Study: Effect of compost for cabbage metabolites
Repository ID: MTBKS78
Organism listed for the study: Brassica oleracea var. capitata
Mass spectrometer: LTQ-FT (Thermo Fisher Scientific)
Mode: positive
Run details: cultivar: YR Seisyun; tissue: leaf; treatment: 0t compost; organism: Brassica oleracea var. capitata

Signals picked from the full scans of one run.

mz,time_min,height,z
377.046,39.30,1.1e4,-
381.035,39.33,4.0e4,-
383.366,39.33,1.8e4,-
189.019,39.33,1.0e4,-
699.459,39.33,9.0e3,-
254.089,39.35,1.0e4,-
561.818,39.38,1.1e4,-
224.186,39.41,1.1e4,-
253.086,39.44,3.8e4,-
266.232,39.47,3.8e4,-
382.029,39.47,2.9e4,-
383.366,39.47,1.9e4,-
189.018,39.47,1.5e4,-
478.292,39.50,4.3e4,-
188.016,39.50,2.5e4,-
308.002,39.50,1.4e4,-
327.271,39.52,1.4e4,-
608.267,39.52,1.1e4,-
1102.818,39.52,1.1e4,-
223.488,39.52,9.2e3,-
189.015,39.55,1.5e4,-
380.041,39.55,1.5e4,-
480.157,39.55,1.3e4,-
345.282,39.55,1.1e4,-
811.439,39.55,9.6e3,-
249.206,39.58,1.9e4,-
726.375,39.58,1.6e4,-
628.194,39.58,1.2e4,-
223.484,39.58,9.5e3,-
449.266,39.66,2.6e4,-
338.341,39.66,1.9e4,-
117.590,39.66,1.5e4,-
545.943,39.66,1.5e4,-
541.274,39.66,1.3e4,3
382.029,39.69,3.0e4,-
672.416,39.69,1.8e4,-
655.389,39.69,1.6e4,-
304.646,39.69,1.3e4,-
1124.752,39.69,1.0e4,-
466.292,39.72,1.2e4,-
377.046,39.72,9.2e3,-
117.589,39.78,1.3e4,-
381.035,39.80,3.6e4,-
389.111,39.80,1.5e4,-
640.286,39.80,1.2e4,-
1101.766,39.80,9.3e3,-
383.367,39.83,1.9e4,-
315.093,39.83,1.4e4,-
1104.705,39.83,1.3e4,-
834.503,39.83,1.2e4,-
288.253,39.83,9.0e3,-
188.017,39.86,2.5e4,-
610.273,39.86,2.0e4,-
612.288,39.86,1.3e4,-
304.645,39.86,1.1e4,-
359.261,39.86,9.9e3,-
725.475,39.86,8.5e3,-
380.022,39.89,2.4e4,1
540.604,39.89,1.3e4,-
780.543,39.89,1.3e4,-
189.015,39.92,1.6e4,-
249.206,39.92,1.6e4,-
1132.737,39.95,2.8e4,-
382.028,39.98,3.4e4,-
628.194,39.98,1.4e4,-
117.590,39.98,9.1e3,-
308.000,40.00,2.3e4,-
1119.765,40.00,8.8e3,-
1126.686,40.03,1.8e4,-
696.467,40.03,1.2e4,-
381.035,40.06,3.8e4,-
610.211,40.06,9.1e3,-
382.029,40.09,3.2e4,-
834.408,40.09,1.1e4,-
224.185,40.09,1.0e4,-
378.018,40.09,9.2e3,-
834.477,40.12,1.1e4,-
376.287,40.12,1.0e4,-
611.264,40.12,9.8e3,-
189.017,40.15,1.6e4,-
223.485,40.15,1.2e4,-
608.267,40.15,1.1e4,-
1118.763,40.17,1.3e4,-
1139.574,40.20,9.1e3,-
540.956,40.20,8.6e3,-
343.266,40.23,1.3e4,-
308.000,40.26,2.4e4,-
855.501,40.29,1.7e4,-
189.015,40.29,1.6e4,-
189.018,40.29,1.5e4,-
699.459,40.29,1.3e4,-
728.365,40.29,1.3e4,-
1125.614,40.29,8.7e3,-
810.956,40.29,8.5e3,-
253.086,40.31,3.4e4,-
236.182,40.31,2.9e4,-
249.206,40.31,1.4e4,-
304.636,40.31,1.2e4,-
338.341,40.34,3.6e4,-
811.905,40.34,1.7e4,-
